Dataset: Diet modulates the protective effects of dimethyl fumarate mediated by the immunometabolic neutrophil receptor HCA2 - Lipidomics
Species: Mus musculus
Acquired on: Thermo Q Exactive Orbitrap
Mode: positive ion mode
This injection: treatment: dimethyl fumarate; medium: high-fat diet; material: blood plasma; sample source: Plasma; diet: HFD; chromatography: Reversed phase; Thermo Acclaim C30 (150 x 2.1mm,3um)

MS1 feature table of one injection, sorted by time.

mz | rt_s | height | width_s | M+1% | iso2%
738.5407 | 478 | 3.5e6 | 17 | 48 | -
1195.3285 | 478 | 3.0e6 | 11 | 142 | -
1208.3324 | 478 | 2.1e6 | 17 | 29 | -
1586.6146 | 478 | 1.8e6 | 11 | - | -
1208.8358 | 478 | 1.5e6 | 11 | - | -
1654.0936 | 478 | 1.5e6 | 14 | 75 | 57
805.0516 | 478 | 1.4e6 | 14 | 44 | -
889.5244 | 478 | 1.4e6 | 17 | 45 | -
794.0570 | 478 | 1.1e6 | 12 | - | -
841.6164 | 478 | 1.0e6 | 17 | 42 | -
936.6520 | 478 | 1.0e6 | 20 | 112 | -
714.5060 | 478 | 9.5e5 | 11 | - | -
1745.0673 | 478 | 9.4e5 | 11 | - | -
1650.0891 | 478 | 9.2e5 | 24 | - | -
1737.0809 | 478 | 8.9e5 | 14 | 51 | -
718.5373 | 478 | 8.9e5 | 22 | 56 | -
1219.8288 | 478 | 8.3e5 | 30 | 96 | -
745.4780 | 478 | 7.5e5 | 17 | 53 | -
1673.0832 | 478 | 7.5e5 | 33 | - | -
1766.0513 | 478 | 7.4e5 | 14 | - | -
1065.7004 | 478 | 6.9e5 | 11 | - | -
1698.5658 | 478 | 6.8e5 | 14 | - | -
573.4860 | 478 | 6.6e5 | 11 | - | -
1735.0636 | 478 | 6.1e5 | 20 | - | -
1695.0717 | 478 | 4.8e5 | 17 | - | -
907.5287 | 481 | 5.5e6 | 15 | 58 | 16
885.5461 | 481 | 5.0e6 | 12 | 76 | 22
1638.1457 | 481 | 3.7e6 | 12 | 91 | -
1689.0849 | 481 | 3.4e6 | 14 | 89 | 78
1660.1247 | 481 | 2.6e6 | 12 | 89 | 83
782.4712 | 481 | 2.6e6 | 14 | 44 | -
1711.0693 | 481 | 2.5e6 | 14 | 95 | 68
929.5092 | 481 | 2.2e6 | 15 | 52 | -
1550.1121 | 481 | 1.7e6 | 12 | 84 | -
1572.0966 | 481 | 1.5e6 | 12 | 70 | 85
1233.3398 | 481 | 1.2e6 | 27 | - | -
1547.0916 | 481 | 1.1e6 | 14 | - | -
1258.8107 | 481 | 9.0e5 | 20 | - | -
1617.0847 | 481 | 8.7e5 | 22 | - | -
1792.0690 | 481 | 8.1e5 | 9 | - | -
1546.0798 | 481 | 7.0e5 | 9 | - | -
804.4717 | 481 | 6.4e5 | 15 | - | -
997.5029 | 481 | 6.2e5 | 15 | 76 | -
1363.0127 | 481 | 5.7e5 | 17 | 86 | 97
1722.0728 | 481 | 4.8e5 | 20 | 77 | -
878.5661 | 485 | 9.5e6 | 22 | 55 | 18
852.5569 | 485 | 4.2e6 | 15 | - | -
764.5217 | 485 | 4.0e6 | 15 | 62 | -
790.5341 | 485 | 4.0e6 | 18 | 49 | -
857.5149 | 485 | 2.1e6 | 12 | 65 | -
777.5883 | 485 | 1.7e6 | 12 | 48 | -
835.5316 | 485 | 1.3e6 | 17 | 38 | -
946.5540 | 485 | 1.2e6 | 15 | 50 | -
940.5230 | 485 | 1.1e6 | 20 | 73 | -
814.5708 | 485 | 9.6e5 | 12 | - | -
862.5076 | 485 | 6.7e5 | 17 | - | -
779.6050 | 488 | 2.0e6 | 17 | - | -
879.4974 | 488 | 9.1e5 | 12 | - | -
914.6384 | 488 | 8.6e5 | 20 | 91 | -
866.6207 | 488 | 7.1e5 | 37 | - | -
801.5842 | 488 | 4.4e5 | 20 | - | -
1476.8552 | 490 | 8.5e6 | 14 | 80 | 38
1493.8820 | 490 | 5.1e6 | 14 | 74 | 34
829.6779 | 490 | 4.5e5 | 14 | - | -
893.6329 | 490 | 2.7e5 | 11 | - | -
601.5180 | 493 | 8.4e6 | 14 | 46 | 10
623.5026 | 493 | 5.4e6 | 14 | 43 | -
1498.8369 | 493 | 5.0e6 | 14 | 77 | 42
816.5492 | 493 | 3.9e6 | 17 | 48 | -
839.5523 | 493 | 2.9e6 | 14 | 55 | -
882.5985 | 493 | 2.3e6 | 14 | 53 | -
791.6042 | 493 | 2.3e6 | 14 | 46 | -
883.5305 | 493 | 2.2e6 | 11 | 70 | -
861.5463 | 493 | 1.1e6 | 11 | 49 | -
822.5251 | 493 | 1.0e6 | 25 | 45 | -
905.5130 | 493 | 7.6e5 | 11 | - | -
607.3889 | 493 | 6.3e5 | 11 | - | -
256.2989 | 493 | 3.3e5 | 14 | - | -
871.6179 | 493 | 2.2e5 | 11 | - | -
766.5341 | 495 | 8.8e6 | 14 | 48 | -
846.5211 | 495 | 7.5e6 | 14 | 44 | 13
740.5582 | 495 | 6.6e6 | 17 | 44 | 12
816.5885 | 495 | 3.7e6 | 14 | 55 | -
714.5413 | 495 | 1.2e6 | 11 | - | -
893.1289 | 495 | 5.3e5 | 23 | - | -
1626.0696 | 495 | 3.8e5 | 11 | - | -
827.5991 | 499 | 5.2e6 | 20 | - | -
740.5220 | 499 | 4.2e6 | 11 | 49 | 17
1513.0950 | 499 | 2.8e6 | 27 | - | -
1534.0793 | 499 | 2.6e6 | 8 | - | -
1561.0980 | 499 | 2.1e6 | 14 | - | -
922.5514 | 499 | 2.1e6 | 14 | - | -
1539.1166 | 499 | 2.0e6 | 11 | - | -
649.5169 | 499 | 1.6e6 | 11 | - | -
1526.1099 | 499 | 6.7e5 | 8 | - | -
896.5344 | 501 | 7.1e6 | 12 | 60 | -
1610.1102 | 501 | 5.6e6 | 30 | 87 | -
750.5635 | 501 | 1.3e6 | 9 | - | -
766.5726 | 504 | 5.3e6 | 18 | 47 | -
1459.1194 | 504 | 3.4e6 | 15 | - | -
1599.1086 | 504 | 3.1e6 | 15 | 82 | -
1550.1080 | 504 | 2.6e6 | 11 | 103 | 97
1220.3388 | 504 | 2.1e6 | 12 | 113 | -
1702.0945 | 504 | 1.7e6 | 21 | 96 | 59
1622.6079 | 504 | 1.7e6 | 15 | 168 | -
1610.6164 | 504 | 1.5e6 | 15 | - | -
1652.0877 | 504 | 1.2e6 | 27 | 114 | -
1626.1145 | 504 | 1.1e6 | 12 | - | -
1571.1098 | 504 | 1.0e6 | 21 | 296 | -
1986.8937 | 508 | 7.8e6 | 12 | - | -
1531.6172 | 508 | 7.7e6 | 9 | - | -
1179.8322 | 508 | 6.5e6 | 15 | 117 | -
1934.8975 | 508 | 6.0e6 | 12 | - | -
1634.6129 | 508 | 6.0e6 | 15 | 99 | 43
1572.6244 | 508 | 5.4e6 | 12 | - | -
685.5618 | 508 | 5.0e6 | 15 | 41 | -
2037.8950 | 508 | 4.9e6 | 12 | 95 | -
1582.6133 | 508 | 4.7e6 | 12 | 213 | -
2440.6703 | 508 | 4.7e6 | 12 | 97 | -
2037.3896 | 508 | 4.4e6 | 12 | - | -
1576.1270 | 508 | 3.9e6 | 15 | 94 | -
1128.3321 | 508 | 3.7e6 | 13 | 117 | -
1481.1146 | 508 | 3.4e6 | 12 | - | -
790.5760 | 508 | 3.2e6 | 15 | 57 | -
2020.3886 | 508 | 3.0e6 | 12 | - | -
1485.1312 | 508 | 2.7e6 | 15 | 83 | -
1231.3312 | 508 | 2.7e6 | 19 | 210 | -
716.5541 | 508 | 2.3e6 | 19 | 45 | -
1574.1147 | 508 | 2.3e6 | 18 | 49 | -
1974.4033 | 508 | 2.3e6 | 12 | - | -
847.5980 | 508 | 2.1e6 | 15 | 63 | -
779.6023 | 508 | 2.0e6 | 15 | - | -
1969.3881 | 508 | 2.0e6 | 9 | - | -
1169.3464 | 508 | 2.0e6 | 12 | - | -
1565.6131 | 508 | 1.9e6 | 12 | 130 | -
1968.8860 | 508 | 1.8e6 | 12 | - | -
1988.3956 | 508 | 1.5e6 | 12 | - | -
1567.1162 | 508 | 1.4e6 | 12 | - | -
594.4843 | 508 | 1.0e6 | 21 | - | -
865.6200 | 508 | 8.6e5 | 21 | - | -
1582.1281 | 508 | 7.9e5 | 13 | - | -
1428.1205 | 510 | 7.0e6 | 15 | 83 | 38
776.5764 | 510 | 4.8e6 | 16 | 43 | -
844.5189 | 510 | 2.9e6 | 24 | 55 | -
2020.8907 | 510 | 2.6e6 | 13 | - | -
1585.6262 | 510 | 2.0e6 | 15 | - | -
1998.8971 | 510 | 2.0e6 | 21 | 130 | -
1616.6050 | 510 | 1.5e6 | 19 | - | -
666.4813 | 510 | 1.3e6 | 19 | - | -
1214.8289 | 510 | 1.1e6 | 15 | - | -
1535.1510 | 513 | 9.7e6 | 16 | 83 | 45
1557.1298 | 513 | 4.5e6 | 15 | 106 | -
1193.3412 | 513 | 3.9e6 | 19 | - | -
1244.8411 | 513 | 3.5e6 | 12 | - | -
1597.1213 | 513 | 3.0e6 | 19 | - | -
1647.6174 | 513 | 2.6e6 | 16 | 106 | -
1597.6283 | 513 | 2.3e6 | 21 | - | -
1605.0905 | 513 | 1.7e6 | 21 | - | -
1595.6151 | 513 | 1.6e6 | 15 | - | -
1544.2049 | 517 | 8.8e6 | 12 | - | -
1664.1589 | 517 | 7.7e6 | 13 | 104 | 48
599.5018 | 517 | 6.2e6 | 16 | 44 | -
1630.1029 | 517 | 1.7e6 | 12 | - | -
1632.1126 | 517 | 9.7e5 | 12 | - | -
742.5711 | 520 | 2.0e6 | 12 | - | -
816.5493 | 520 | 1.8e6 | 12 | - | -
802.5920 | 520 | 1.0e6 | 12 | - | -
625.5178 | 523 | 9.8e6 | 12 | 47 | -
796.5820 | 523 | 4.6e6 | 12 | - | -
1539.1131 | 523 | 2.7e6 | 12 | - | -
826.5945 | 523 | 2.6e6 | 9 | - | -
1520.2062 | 526 | 9.5e6 | 12 | 90 | -
1195.3275 | 526 | 6.4e6 | 10 | - | -
1606.1016 | 526 | 4.8e6 | 16 | - | -
2012.3947 | 526 | 3.8e6 | 26 | - | -
1485.1339 | 526 | 2.9e6 | 12 | 90 | -
2367.6681 | 529 | 9.8e6 | 16 | - | -
2346.1909 | 529 | 9.8e6 | 10 | 369 | -
2370.1825 | 529 | 9.4e6 | 13 | 99 | 62
2738.4737 | 529 | 6.3e6 | 10 | - | -
1965.8950 | 529 | 5.6e6 | 13 | 221 | -
623.5039 | 529 | 5.5e6 | 13 | - | -
2356.1693 | 529 | 2.1e6 | 17 | 284 | -
1979.4032 | 532 | 8.4e6 | 13 | 81 | -
1954.9063 | 532 | 7.2e6 | 13 | 275 | -
787.5794 | 532 | 4.4e6 | 13 | - | -
2306.6840 | 532 | 3.6e6 | 27 | - | -
391.0262 | 532 | 2.8e6 | 13 | - | -
1979.9063 | 536 | 9.1e6 | 13 | - | -
2381.1778 | 536 | 7.9e6 | 13 | 104 | -
1981.9216 | 536 | 7.5e6 | 13 | - | -
1589.6311 | 536 | 7.4e6 | 13 | - | -
768.5909 | 536 | 4.8e6 | 20 | - | -
569.5385 | 536 | 3.0e6 | 13 | - | -
2331.6823 | 536 | 2.1e6 | 37 | 151 | -
1982.4247 | 539 | 5.3e6 | 20 | - | -
601.5169 | 539 | 3.1e6 | 10 | - | -
820.5792 | 543 | 9.4e6 | 17 | - | -
1562.1091 | 543 | 5.4e6 | 17 | - | -
2307.6754 | 543 | 3.4e6 | 23 | - | -
1954.3974 | 543 | 3.3e6 | 27 | - | -
884.6124 | 543 | 3.0e6 | 24 | - | -
1908.4108 | 545 | 8.9e6 | 13 | - | -
2308.6777 | 545 | 8.5e6 | 24 | 244 | -
2300.7066 | 545 | 6.9e6 | 17 | - | -
1148.8432 | 545 | 4.9e6 | 13 | 69 | -
1942.3943 | 545 | 4.9e6 | 17 | 233 | -
1501.1131 | 545 | 4.6e6 | 13 | - | -
1908.9042 | 545 | 3.6e6 | 13 | - | -
705.5879 | 549 | 8.9e6 | 17 | 50 | -
1527.1133 | 549 | 8.8e6 | 17 | 180 | -
758.4562 | 549 | 8.0e6 | 17 | - | -
1516.9696 | 549 | 7.7e6 | 13 | - | -
379.0268 | 549 | 5.1e6 | 13 | - | -
758.7013 | 549 | 4.9e6 | 20 | - | -
1563.6248 | 549 | 4.8e6 | 17 | - | -
1928.8956 | 549 | 3.8e6 | 13 | 158 | -
1922.8803 | 549 | 3.4e6 | 20 | - | -
769.5585 | 549 | 2.0e6 | 17 | - | -
1569.6018 | 552 | 9.1e6 | 14 | - | -
796.5215 | 552 | 4.6e6 | 23 | 58 | -
1568.5905 | 552 | 4.4e6 | 13 | - | -
1581.6101 | 552 | 3.7e6 | 14 | 150 | -
2700.9554 | 552 | 2.9e6 | 13 | - | -
1550.6096 | 552 | 2.8e6 | 13 | - | -
2327.6801 | 552 | 1.8e6 | 34 | - | -
1577.1320 | 556 | 9.5e6 | 23 | 116 | -
1172.3375 | 556 | 9.2e6 | 14 | 122 | -
2348.6982 | 556 | 8.6e6 | 14 | 91 | 54
1969.4197 | 556 | 8.2e6 | 20 | - | -
2334.6891 | 556 | 6.6e6 | 37 | 160 | -
1566.6389 | 556 | 6.3e6 | 11 | - | -
2349.2026 | 556 | 6.2e6 | 20 | 64 | -
1609.1172 | 556 | 3.7e6 | 14 | - | -
2313.6878 | 556 | 3.2e6 | 17 | - | -
2339.1870 | 556 | 2.8e6 | 11 | 73 | -
1175.3610 | 556 | 1.9e6 | 14 | - | -
1969.9236 | 560 | 7.5e6 | 14 | - | -
1185.3428 | 560 | 5.5e6 | 23 | 172 | -
1590.6459 | 560 | 3.7e6 | 10 | - | -
1980.9148 | 560 | 3.0e6 | 10 | - | -
1197.8508 | 560 | 2.7e6 | 17 | 142 | -
1612.1274 | 560 | 2.2e6 | 13 | - | -
1602.6439 | 560 | 2.2e6 | 13 | - | -
1985.8952 | 560 | 2.0e6 | 10 | - | -
1990.9261 | 560 | 1.7e6 | 16 | - | -
860.6157 | 563 | 6.3e6 | 16 | 54 | -
874.5550 | 563 | 5.0e6 | 13 | - | -
848.5372 | 563 | 4.8e6 | 13 | - | -
1574.1116 | 563 | 3.8e6 | 16 | - | -
816.5903 | 563 | 3.7e6 | 13 | 60 | -
781.6191 | 563 | 2.7e6 | 24 | - | -
703.5759 | 563 | 2.0e6 | 40 | - | -
651.5315 | 563 | 1.7e6 | 20 | - | -
717.5907 | 566 | 8.4e6 | 12 | 51 | -
1559.1716 | 569 | 8.1e6 | 9 | - | -
1533.1541 | 569 | 7.0e6 | 17 | - | -
1614.1411 | 569 | 4.3e6 | 43 | 114 | -
818.5648 | 569 | 3.3e6 | 16 | - | -
868.6402 | 569 | 2.4e6 | 17 | - | -
898.5519 | 569 | 2.3e6 | 13 | - | -
575.5022 | 572 | 8.8e6 | 17 | 48 | -
1535.1727 | 572 | 8.0e6 | 17 | 115 | -
1638.1403 | 572 | 7.1e6 | 10 | 138 | -
1604.1603 | 572 | 6.5e6 | 30 | 112 | -
1549.1909 | 572 | 4.6e6 | 10 | - | -
1615.6510 | 572 | 2.2e6 | 29 | 69 | -
1208.3750 | 572 | 1.8e6 | 17 | - | -
846.5397 | 572 | 1.4e6 | 27 | - | -
751.6016 | 575 | 5.3e6 | 14 | - | -
753.6700 | 575 | 5.1e6 | 14 | 47 | -
753.5218 | 575 | 4.4e6 | 14 | - | -
1663.1499 | 575 | 3.3e6 | 14 | - | -
1647.1227 | 575 | 1.9e6 | 14 | - | -
1717.1197 | 579 | 4.2e6 | 17 | 103 | 77
1555.1481 | 579 | 3.9e6 | 26 | - | -
1626.1821 | 579 | 3.2e6 | 18 | - | -
1796.0969 | 579 | 3.2e6 | 14 | 102 | -
810.6742 | 579 | 2.4e6 | 20 | - | -
1495.1422 | 579 | 1.6e6 | 11 | - | -
1600.1648 | 583 | 8.8e6 | 20 | 97 | 64
1519.1783 | 583 | 7.8e6 | 14 | 102 | -
601.5183 | 583 | 7.5e6 | 14 | - | -
1721.1547 | 583 | 7.3e6 | 14 | 80 | 57
1553.1500 | 583 | 2.0e6 | 10 | - | -
1693.1183 | 583 | 1.8e6 | 21 | 109 | -
1740.1077 | 583 | 1.1e6 | 18 | - | -
912.5585 | 583 | 6.5e5 | 20 | - | -
1668.1951 | 586 | 7.2e6 | 14 | 123 | -
1580.1605 | 586 | 5.2e6 | 30 | 89 | 59
692.5586 | 586 | 5.2e6 | 17 | 35 | -
1664.1553 | 586 | 4.9e6 | 18 | 78 | 67
931.5261 | 586 | 2.3e6 | 18 | - | -
743.6083 | 586 | 1.2e6 | 17 | - | -
840.5848 | 586 | 7.1e5 | 32 | - | -
788.5568 | 589 | 8.0e6 | 20 | 50 | -
1606.1732 | 589 | 6.1e6 | 17 | 66 | 40
1630.1803 | 589 | 4.6e6 | 13 | 111 | 54
1628.1583 | 589 | 3.2e6 | 30 | 77 | -
774.5439 | 589 | 2.0e6 | 16 | - | -
1706.1294 | 589 | 1.2e6 | 13 | - | -
716.5575 | 589 | 1.2e6 | 27 | - | -
1223.3611 | 589 | 1.0e6 | 13 | - | -
872.5556 | 589 | 8.8e5 | 13 | - | -
1728.1160 | 589 | 6.1e5 | 12 | - | -
880.5904 | 593 | 8.0e6 | 16 | 44 | -
874.5550 | 593 | 2.2e6 | 36 | - | -
1659.1412 | 593 | 1.4e6 | 16 | 121 | 80
1682.1289 | 593 | 1.1e6 | 12 | 142 | -
899.5559 | 593 | 9.2e5 | 19 | - | -
886.5539 | 596 | 4.3e6 | 13 | - | -
844.5822 | 596 | 3.3e6 | 18 | 47 | 28
885.5461 | 596 | 3.0e6 | 13 | - | -
863.5609 | 596 | 2.7e6 | 26 | 46 | -
812.5456 | 596 | 2.6e6 | 16 | - | -
814.5727 | 596 | 1.7e6 | 18 | 51 | -
897.6070 | 596 | 1.5e6 | 16 | - | -
833.6511 | 596 | 1.5e6 | 16 | - | -
570.5472 | 599 | 8.6e6 | 16 | - | -
780.5522 | 599 | 8.3e6 | 29 | 48 | -
804.5524 | 599 | 4.0e6 | 29 | 48 | -
1469.0144 | 599 | 2.6e6 | 13 | 98 | 70
1495.0221 | 599 | 2.4e6 | 13 | 75 | -
844.6213 | 599 | 2.0e6 | 20 | 58 | -
663.5012 | 599 | 2.0e6 | 13 | - | -
733.5501 | 599 | 1.6e6 | 12 | - | -
848.5360 | 599 | 1.1e6 | 16 | - | -
1474.0498 | 599 | 9.3e5 | 19 | - | -
828.5503 | 599 | 6.9e5 | 22 | - | -
723.5100 | 602 | 1.0e7 | 13 | - | -
625.5190 | 602 | 6.8e6 | 13 | 53 | -
721.5069 | 602 | 6.6e6 | 13 | - | -
722.5033 | 602 | 5.1e6 | 13 | - | -
701.4092 | 602 | 4.7e6 | 13 | 48 | -
882.5974 | 602 | 4.4e6 | 16 | 57 | -
726.4624 | 602 | 3.4e6 | 13 | - | -
439.2029 | 602 | 3.3e6 | 13 | - | -
667.4450 | 602 | 1.3e6 | 13 | - | -
609.5237 | 602 | 1.1e6 | 20 | - | -
875.5564 | 602 | 9.9e5 | 33 | - | -
867.5819 | 602 | 7.5e5 | 13 | - | -
764.5577 | 605 | 5.7e6 | 20 | 42 | -
886.6312 | 605 | 4.8e6 | 16 | 61 | -
1457.0119 | 605 | 2.5e6 | 10 | 82 | -
651.5354 | 605 | 2.1e6 | 16 | 51 | -
682.5391 | 605 | 2.0e6 | 16 | - | -
687.4955 | 605 | 1.7e6 | 13 | 36 | -
731.4987 | 605 | 7.5e5 | 13 | - | -
665.5154 | 605 | 7.0e5 | 13 | - | -
792.5530 | 609 | 5.8e6 | 13 | 52 | -
1540.1731 | 609 | 5.6e6 | 13 | 92 | -
1536.1793 | 609 | 4.0e6 | 13 | 96 | -
862.5558 | 609 | 3.6e6 | 17 | - | -
1600.1618 | 609 | 2.9e6 | 31 | 111 | -
858.5582 | 609 | 2.4e6 | 13 | 50 | -
1576.1633 | 609 | 1.9e6 | 25 | - | -
1561.1394 | 609 | 1.6e6 | 14 | - | -
772.6598 | 609 | 1.4e6 | 14 | - | -
776.5587 | 609 | 6.4e5 | 13 | - | -
1578.1833 | 612 | 9.0e6 | 25 | 84 | 47
1582.1811 | 612 | 6.3e6 | 14 | 83 | 53
1562.1915 | 612 | 6.0e6 | 14 | 100 | 48
1566.1861 | 612 | 5.1e6 | 14 | 105 | -
820.5777 | 612 | 3.6e6 | 36 | 50 | -
1552.1694 | 612 | 3.3e6 | 17 | 100 | -
1588.1998 | 612 | 3.1e6 | 30 | 92 | -
1534.1231 | 612 | 2.2e6 | 17 | 97 | -
810.5204 | 612 | 2.1e6 | 14 | - | -
884.5738 | 612 | 1.9e6 | 14 | 49 | -
1493.1153 | 612 | 1.4e6 | 21 | - | -
740.5575 | 612 | 1.1e6 | 30 | 58 | -
1197.8716 | 612 | 1.0e6 | 20 | - | -
900.5697 | 615 | 4.4e6 | 18 | 52 | 13
1621.1972 | 615 | 3.8e6 | 14 | - | -
814.6120 | 615 | 1.5e6 | 18 | - | -
1217.3771 | 615 | 9.5e5 | 17 | - | -
1209.8747 | 615 | 5.8e5 | 14 | 136 | -
750.5435 | 619 | 7.1e6 | 14 | 46 | 10
1628.1979 | 619 | 6.5e6 | 18 | 97 | 66
1650.1787 | 619 | 2.1e6 | 21 | 128 | -
1229.3790 | 619 | 1.1e6 | 14 | - | -
1644.1933 | 622 | 9.3e6 | 15 | 98 | 58
924.5697 | 622 | 8.3e6 | 15 | 58 | -
862.6289 | 622 | 7.2e6 | 31 | 43 | -
1602.1801 | 622 | 5.1e6 | 25 | 93 | -
872.5549 | 622 | 3.8e6 | 15 | - | -
835.6864 | 622 | 3.1e6 | 14 | - | -
1640.1627 | 622 | 2.7e6 | 15 | 114 | -
1624.1567 | 622 | 1.8e6 | 18 | 106 | -
1222.3827 | 622 | 1.3e6 | 17 | - | -
780.5904 | 622 | 1.2e6 | 15 | - | -
1222.8811 | 622 | 6.4e5 | 30 | - | -
753.5870 | 626 | 6.7e6 | 14 | - | -
629.5501 | 626 | 4.2e6 | 22 | - | -
1565.2042 | 626 | 2.6e6 | 11 | - | -
653.5503 | 626 | 2.3e6 | 14 | - | -
1223.3652 | 626 | 2.2e6 | 15 | 162 | -
772.5266 | 626 | 1.7e6 | 28 | - | -
1659.1432 | 626 | 1.7e6 | 18 | 132 | 107
842.6033 | 626 | 1.5e6 | 18 | - | -
